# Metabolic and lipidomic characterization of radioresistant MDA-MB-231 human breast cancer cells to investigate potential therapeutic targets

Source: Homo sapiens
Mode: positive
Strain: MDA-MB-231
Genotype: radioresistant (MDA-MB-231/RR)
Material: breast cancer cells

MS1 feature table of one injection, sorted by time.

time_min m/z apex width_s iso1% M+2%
0.79 504.6 2.0e4 5 - -
0.79 611.4 3.1e4 2 - -
0.79 508.8 2.8e4 0 - -
0.79 985.2 2.7e4 7 - -
0.79 607.1 2.6e4 0 - -
0.79 791.5 2.3e4 2 - -
0.79 783.6 2.2e4 12 - -
0.79 614.0 2.2e4 7 - -
0.79 643.1 2.0e4 7 - -
0.79 835.2 2.3e4 4 - -
0.79 776.4 2.3e4 1 - -
0.79 1168.3 2.2e4 5 97 -
0.79 565.1 2.0e4 7 - -
0.79 584.3 1.9e4 4 - -
0.79 642.5 1.9e4 3 - -
0.79 744.4 1.9e4 7 - -
0.79 1070.0 1.9e4 4 - -
0.79 816.9 3.5e4 10 - -
0.79 578.0 3.3e4 5 - -
0.79 895.1 2.7e4 3 - -
0.79 822.5 2.2e4 4 - -
0.79 808.0 2.0e4 1 - -
0.79 591.4 2.0e4 7 - -
0.80 782.5 3.6e4 3 37 -
0.80 825.2 2.2e4 7 - -
0.80 810.1 2.0e4 7 - -
0.80 641.0 2.8e4 6 - -
0.80 627.3 2.1e4 3 - -
0.80 896.6 2.2e4 1 - -
0.80 580.1 2.1e4 7 - -
0.80 794.5 1.9e4 5 - -
0.80 592.7 3.9e4 5 - -
0.80 579.3 2.7e4 3 - -
0.80 782.6 2.2e4 6 - -
0.80 828.1 2.1e4 4 - -
0.81 785.8 3.6e4 3 - -
0.81 791.2 2.6e4 9 - -
0.81 640.7 2.4e4 7 - -
0.81 484.9 2.2e4 12 - -
0.81 616.0 2.0e4 1 - -
